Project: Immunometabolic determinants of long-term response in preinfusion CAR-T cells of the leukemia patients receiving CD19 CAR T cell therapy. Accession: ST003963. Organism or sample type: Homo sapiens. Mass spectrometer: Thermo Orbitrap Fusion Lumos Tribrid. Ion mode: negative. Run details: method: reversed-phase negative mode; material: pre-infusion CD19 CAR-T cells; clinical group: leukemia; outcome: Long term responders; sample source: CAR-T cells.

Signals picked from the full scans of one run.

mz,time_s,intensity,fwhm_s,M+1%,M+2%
589.0125,543,6.3e4,3,-,-
609.0389,543,5.8e4,8,-,-
409.0301,543,5.5e4,59,-,-
377.0229,544,6.2e4,12,-,-
486.9840,544,5.1e4,9,-,-
531.0474,544,5.0e4,3,-,-
589.0321,545,8.5e4,32,-,-
870.5518,545,8.0e4,4,-,-
591.0093,545,6.5e4,4,-,-
768.5562,545,6.4e4,4,-,-
767.5447,545,6.4e4,4,-,-
523.0414,545,6.4e4,5,-,-
230.9880,545,6.1e4,3,-,-
356.9805,545,4.9e4,9,-,-
475.0397,545,4.8e4,13,-,-
509.0433,545,4.7e4,3,-,-
199.0231,546,5.4e4,9,-,-
205.2050,546,5.7e4,4,-,-
201.0731,547,9.1e4,11,-,-
625.0526,547,5.5e4,5,-,-
661.0329,548,1.1e5,32,-,-
627.0299,548,8.4e4,8,-,-
233.0048,548,6.8e4,10,-,-
574.9963,548,6.6e4,7,-,-
417.0365,548,5.8e4,10,-,-
363.0260,548,5.6e4,3,-,-
381.0364,548,5.1e4,6,-,-
584.9985,548,4.5e4,4,-,-
126.9052,548,5.9e4,18,-,-
230.9882,549,5.7e4,18,-,-
560.9993,549,6.9e4,10,-,-
248.9970,549,6.3e4,10,-,-
184.9168,549,5.2e4,7,-,-
202.0742,549,5.1e4,8,-,-
378.9841,549,5.1e4,9,-,-
528.3108,550,7.2e4,2,-,-
631.0214,551,6.8e4,10,-,-
613.0314,551,6.7e4,5,-,-
562.9954,551,6.2e4,9,-,-
416.9816,551,5.0e4,21,-,-
307.0194,551,4.9e4,24,-,-
767.5447,551,7.4e4,3,-,-
330.9827,551,6.0e4,30,-,-
236.9964,551,5.7e4,13,-,-
385.0297,551,5.4e4,20,-,-
581.0453,551,4.3e4,7,-,-
806.5846,552,8.6e4,3,-,-
433.0297,552,7.7e4,39,-,-
506.9896,552,6.7e4,12,-,-
744.5537,552,6.5e4,9,-,-
607.0223,552,6.5e4,3,-,-
202.9918,552,6.5e4,19,-,-
343.0202,552,6.1e4,9,-,-
441.0366,552,5.9e4,9,-,-
191.0140,552,5.2e4,6,-,-
733.0329,552,4.9e4,5,-,-
202.0517,552,3.0e5,7,-,-
258.9818,552,5.3e4,6,-,-
456.0180,552,4.5e4,6,-,-
531.0475,552,4.3e4,9,-,-
255.0267,553,4.3e4,6,-,-
637.0108,554,4.8e4,8,-,-
202.0318,555,1.2e5,6,-,-
518.9903,555,5.8e4,3,-,-
603.0093,555,5.2e4,3,-,-
311.2024,555,1.8e5,3,-,-
808.3132,556,2.4e5,9,-,-
178.2914,556,2.1e5,6,-,-
194.9070,556,9.6e4,19,-,-
559.0416,556,6.9e4,18,-,-
172.9580,556,5.8e4,7,-,-
679.0234,556,6.1e4,12,-,-
559.0022,556,5.7e4,19,-,-
377.0231,557,6.8e4,37,-,-
126.9052,557,5.4e4,14,-,-
540.9929,557,5.2e4,8,-,-
201.9990,557,2.5e5,5,-,-
201.6806,557,2.1e5,4,-,-
411.0271,557,8.1e4,14,-,-
725.0448,557,7.4e4,15,-,-
198.9842,557,5.7e4,7,-,-
461.0439,557,5.2e4,16,-,-
465.0365,557,4.7e4,8,-,-
462.9852,557,4.3e4,10,-,-
593.0052,559,7.2e4,13,-,-
484.9876,559,4.7e4,9,-,-
486.9842,559,4.4e4,7,-,-
202.0401,560,1.8e5,4,-,-
390.9847,560,4.3e4,8,-,-
767.5447,561,6.5e4,7,-,-
423.0265,561,5.6e4,27,-,-
525.0375,561,4.5e4,5,-,-
277.0104,561,4.5e4,12,-,-
711.0288,561,7.6e4,21,-,-
547.0594,561,6.0e4,22,-,-
725.0446,561,5.8e4,8,-,-
351.1858,561,5.2e4,10,-,-
613.0313,561,4.5e4,3,-,-
264.1609,562,2.7e5,11,-,-
643.0418,562,1.0e5,11,-,-
342.9830,562,9.6e4,38,-,-
202.1218,562,8.7e4,2,-,-
693.0380,562,7.7e4,17,-,-
852.5777,562,6.7e4,9,-,-
572.9990,562,6.1e4,17,-,-
743.0353,562,5.6e4,12,-,-
581.0058,562,5.5e4,9,-,-
627.0294,562,5.3e4,13,-,-
504.9935,562,4.9e4,14,-,-
407.0332,562,4.9e4,9,-,-
378.9840,562,4.7e4,21,-,-
641.0249,562,4.7e4,4,-,-
194.9249,562,4.5e4,4,-,-
607.0227,563,5.3e4,18,-,-
258.9818,563,5.0e4,20,-,-
715.0399,564,6.6e4,10,-,-
129.0196,564,5.0e4,31,-,-
243.0071,564,4.6e4,4,-,-
202.0453,567,3.0e5,3,-,-
808.2861,567,1.3e5,6,-,-
573.0194,567,5.9e4,18,-,-
767.5443,567,6.8e4,6,-,-
743.5449,567,6.5e4,13,-,-
792.5332,567,6.1e4,5,-,-
637.0118,567,5.9e4,9,-,-
832.6046,567,5.6e4,4,-,-
461.0438,567,5.4e4,7,-,-
455.0337,567,4.6e4,3,-,-
367.1983,567,4.5e4,10,-,-
594.4129,567,4.4e4,6,-,-
551.0149,567,4.3e4,7,-,-
178.2916,569,1.1e5,9,-,-
599.0148,569,5.0e4,18,-,-
126.9052,569,4.4e4,9,-,-
184.9166,573,4.3e4,34,-,-
202.1026,574,3.0e5,2,-,-
202.0424,574,1.4e5,12,-,-
166.9939,574,1.4e5,91,-,-
216.8539,574,1.4e5,70,-,-
693.0373,574,7.5e4,12,-,-
232.9851,574,7.4e4,56,-,-
792.5335,574,7.3e4,6,-,-
191.0140,574,6.6e4,59,-,-
253.0106,574,6.6e4,33,-,-
343.0202,574,5.8e4,35,-,-
224.9979,574,5.7e4,6,-,-
230.9885,574,5.7e4,17,-,-
461.0437,574,5.6e4,3,-,-
605.0055,574,5.5e4,6,-,-
438.9835,574,4.8e4,4,-,-
523.0414,574,4.7e4,3,-,-
545.0440,574,4.5e4,9,-,-
277.0104,574,4.4e4,45,-,-
135.0065,574,4.3e4,5,-,-
202.0518,575,3.1e5,7,-,-
202.4727,575,2.5e5,6,-,-
808.3132,575,1.6e5,14,-,-
202.1151,575,9.1e4,3,-,-
202.9918,575,6.3e4,33,-,-
261.0163,575,4.5e4,7,-,-
669.0193,575,4.3e4,3,-,-
210.9829,575,4.3e4,10,-,-
169.0088,575,4.3e4,10,-,-
221.0039,576,5.0e4,49,-,-
202.0354,577,1.5e5,10,-,-
567.0083,577,6.2e4,15,-,-
645.0198,578,5.3e4,3,-,-
201.9068,578,5.1e4,2,-,-
572.9990,579,4.7e4,8,-,-
697.0484,579,4.5e4,8,-,-
297.0174,580,4.4e4,7,-,-
187.9422,581,1.7e5,4,-,-
404.9808,581,9.3e4,13,-,-
808.2859,581,8.7e4,10,-,-
368.9800,581,7.9e4,2,-,-
603.0097,581,7.9e4,12,-,-
391.0204,581,7.8e4,40,-,-
460.9870,581,7.7e4,31,-,-
344.9809,581,7.3e4,31,-,-
540.9933,581,7.1e4,14,-,-
356.9800,581,6.6e4,4,-,-
484.9871,581,6.5e4,13,-,-
416.9811,581,6.5e4,10,-,-
270.9817,581,6.4e4,60,-,-
669.0183,581,6.0e4,5,-,-
607.0227,581,5.8e4,10,-,-
320.9794,581,5.7e4,7,-,-
486.9838,581,5.6e4,14,-,-
508.9866,581,5.5e4,7,-,-
573.0379,581,5.5e4,10,-,-
494.9905,581,5.3e4,14,-,-
711.0274,581,5.1e4,23,-,-
294.9826,581,5.0e4,9,-,-
306.9831,581,4.7e4,61,-,-
581.0056,581,4.7e4,11,-,-
392.9807,581,4.6e4,6,-,-
417.0364,581,4.5e4,5,-,-
461.0435,581,4.4e4,26,-,-
351.1205,583,9.6e4,3,-,-
261.0161,583,5.6e4,7,-,-
589.0320,583,5.4e4,7,-,-
827.5663,583,5.0e4,4,-,-
701.0250,583,4.8e4,8,-,-
375.0262,583,4.3e4,10,-,-
194.9069,585,8.1e4,2,-,-
202.0395,585,1.6e5,3,-,-
178.2920,587,6.9e4,8,-,-
605.0054,587,6.0e4,12,-,-
496.9875,587,5.1e4,19,-,-
126.9052,587,4.4e4,14,-,-
423.0266,587,4.2e4,23,-,-
202.4749,588,3.2e5,5,-,-
202.0002,589,2.0e5,4,-,-
808.2852,589,1.0e5,16,-,-
244.9848,589,7.0e4,57,-,-
310.9777,589,7.0e4,16,-,-
257.0052,589,6.9e4,64,-,-
192.9297,589,6.1e4,8,-,-
330.9825,589,6.0e4,34,-,-
543.0284,589,5.9e4,27,-,-
263.0131,589,5.5e4,35,-,-
665.0426,589,5.0e4,22,-,-
597.0558,589,4.5e4,25,-,-
455.0339,589,4.4e4,4,-,-
575.0547,589,4.3e4,2,-,-
169.0089,589,4.3e4,6,-,-
201.0733,590,8.4e4,8,-,-
675.0473,590,5.2e4,9,-,-
202.1216,591,1.0e5,4,-,-
202.1154,591,9.7e4,10,-,-
202.0496,592,2.5e5,10,-,-
202.1090,592,2.2e5,6,-,-
202.0455,592,2.1e5,3,-,-
201.3522,592,1.7e5,4,-,-
202.8093,592,1.7e5,4,-,-
202.1120,593,8.0e4,6,-,-
201.6817,593,2.1e5,8,-,-
312.1725,594,1.5e5,18,-,-
829.5803,594,5.7e4,8,-,-
591.0285,594,5.2e4,49,-,-
224.9991,594,5.0e4,12,-,-
483.0275,596,5.7e4,20,-,-
539.0348,596,4.8e4,15,-,-
607.0223,596,4.6e4,13,-,-
577.0319,596,4.4e4,4,-,-
261.0162,597,4.4e4,19,-,-
202.0374,600,1.1e5,5,-,-
201.9992,600,7.0e4,4,-,-
571.0028,603,4.7e4,26,-,-
307.0194,603,4.5e4,28,-,-
484.9871,603,4.4e4,21,-,-
474.9836,603,4.4e4,17,-,-
693.0368,604,4.9e4,16,-,-
178.2918,604,4.7e4,9,-,-
202.4717,604,1.7e5,5,-,-
603.0092,605,5.1e4,7,-,-
742.5407,605,4.7e4,9,113,-
204.9899,605,4.4e4,3,-,-
697.0477,605,4.3e4,8,-,-
473.3067,607,2.6e5,3,-,-
639.0298,607,5.3e4,15,-,-
202.0572,608,3.0e5,5,-,-
202.1121,610,7.1e4,8,-,-
472.9867,610,4.7e4,7,-,-
116.9325,610,4.3e4,7,-,-
201.6819,611,2.2e5,10,-,-
200.8604,611,6.2e4,43,-,-
229.9981,611,6.1e4,82,-,-
573.0193,611,4.8e4,15,-,-
370.9785,611,4.7e4,13,-,-
545.0438,611,4.4e4,8,-,-
202.1199,612,8.6e4,11,-,-
802.5620,614,2.6e5,5,56,-
114.9343,614,2.5e5,123,-,-
118.9271,614,2.2e5,13,-,-
133.9239,614,1.8e5,85,-,-
135.8950,614,1.8e5,4,-,-
118.9244,614,1.8e5,4,-,-
804.5760,614,1.6e5,3,-,-
113.9264,614,1.3e5,71,-,-
830.5924,614,1.3e5,5,-,-
722.5149,614,1.3e5,5,47,-
128.9288,614,1.2e5,63,-,-
293.1798,614,1.0e5,6,-,-
130.9292,614,8.9e4,9,-,-
325.1847,614,8.7e4,4,-,-
561.0184,614,8.3e4,10,-,-
146.9221,614,8.1e4,49,-,-
331.0208,614,6.4e4,35,-,-
571.0224,614,6.3e4,3,-,-
137.8921,614,6.2e4,3,-,-
169.0088,614,6.0e4,11,-,-
595.0024,614,5.7e4,8,-,-
657.0206,614,5.7e4,6,-,-
607.0225,614,5.4e4,11,-,-
319.0198,614,5.1e4,29,-,-
499.0409,614,4.7e4,15,-,-
748.5292,614,4.4e4,3,-,-
575.0547,614,4.2e4,5,-,-
184.9167,614,4.2e4,16,-,-
429.1955,614,1.5e5,2,-,-
102.9322,614,1.0e5,125,-,-
142.9293,615,1.4e5,70,-,-
194.9070,615,4.5e4,4,-,-
593.0447,616,7.5e4,41,-,-
581.0059,616,6.7e4,10,-,-
683.0334,616,5.2e4,30,-,-
645.0203,616,4.3e4,4,-,-
202.1056,617,1.9e5,3,-,-
202.0486,617,2.7e5,10,-,-
161.9140,617,4.5e4,4,-,-
637.0120,619,4.8e4,3,-,-
202.1086,620,2.3e5,3,-,-
312.8366,620,4.9e4,6,-,-
599.0360,621,5.7e4,11,-,-
411.0271,621,4.3e4,15,-,-
219.0055,621,5.9e4,54,-,-
171.0079,621,5.1e4,22,-,-
210.9829,621,4.9e4,5,-,-
224.9992,621,4.9e4,10,-,-
202.4723,624,3.2e5,4,-,-
202.1089,624,1.9e5,3,-,-
202.0519,625,3.1e5,10,-,-
804.5765,625,1.3e5,9,-,-
245.0040,625,7.8e4,30,-,-
230.9881,625,7.4e4,52,-,-
625.0510,625,6.8e4,11,-,-
701.0253,625,6.0e4,6,-,-
657.0205,625,5.4e4,3,-,-
808.3133,626,1.7e5,29,-,-
201.9994,626,1.5e5,3,-,-
562.9957,626,6.1e4,11,-,-
591.0286,626,5.6e4,7,-,-
499.0407,626,5.1e4,14,-,-
370.9784,626,5.1e4,27,-,-
307.0196,626,4.9e4,21,-,-
317.0237,626,4.7e4,20,-,-
547.0596,626,4.2e4,16,-,-
830.5928,626,6.4e4,11,-,-
597.0561,627,5.6e4,10,-,-
595.0228,627,5.6e4,8,-,-
675.0475,627,5.0e4,18,-,-
263.0129,627,5.0e4,8,-,-
135.0065,627,4.8e4,10,-,-
261.0161,627,4.4e4,10,-,-
118.9330,628,5.1e4,4,-,-
202.0398,629,8.4e4,3,-,-
669.0184,630,5.1e4,17,-,-
224.9992,630,5.0e4,10,-,-
454.9775,630,4.4e4,7,-,-
202.0484,632,1.5e5,3,-,-
191.1079,633,5.4e4,36,-,-
743.0337,633,5.2e4,17,-,-
539.0350,633,5.1e4,24,-,-
392.9811,633,5.1e4,15,-,-
277.0104,633,4.9e4,20,-,-
625.0509,633,4.7e4,6,-,-
472.9869,633,4.5e4,7,-,-
201.9082,633,8.9e4,7,-,-
223.0201,633,8.8e4,75,-,-
182.9851,633,6.9e4,13,-,-
591.0288,633,6.9e4,10,-,-
255.0266,633,6.7e4,38,-,-
589.0326,633,6.2e4,41,-,-
169.0088,633,5.9e4,14,-,-
221.0039,633,5.9e4,23,-,-
595.0023,633,5.7e4,28,-,-
234.9839,633,5.2e4,21,-,-
210.9829,633,5.1e4,6,-,-
196.9861,633,4.9e4,21,-,-
185.9117,633,4.9e4,5,-,-
178.2926,633,4.7e4,7,-,-
573.0381,633,4.4e4,6,-,-
312.8366,633,4.4e4,6,-,-
136.8919,634,4.6e4,10,-,-
627.0094,634,4.3e4,6,-,-
202.1155,636,8.9e4,5,-,-
202.9918,637,6.7e4,70,-,-
804.5767,638,1.1e5,3,-,-
317.0237,638,4.3e4,14,-,-
285.0171,638,5.4e4,48,-,-
161.9139,638,4.9e4,24,-,-
174.9994,638,4.3e4,6,-,-
411.0271,638,4.3e4,6,-,-
296.9807,638,4.3e4,15,-,-
202.1199,639,1.1e5,12,-,-
657.0204,639,5.9e4,16,-,-
198.9841,639,5.1e4,73,-,-
311.1690,640,2.9e5,2,-,-
607.0230,640,8.1e4,22,-,-
201.6864,641,3.0e5,5,-,-
808.3132,641,1.9e5,4,-,-
171.0081,641,4.2e4,5,-,-
505.0314,641,4.2e4,5,-,-
593.4109,642,3.3e5,6,-,-
537.0182,642,2.6e5,41,-,-
202.0423,642,2.5e5,3,-,-
565.0124,642,2.2e5,34,-,-
523.0025,642,2.1e5,33,-,-
802.5625,642,2.0e5,5,44,-
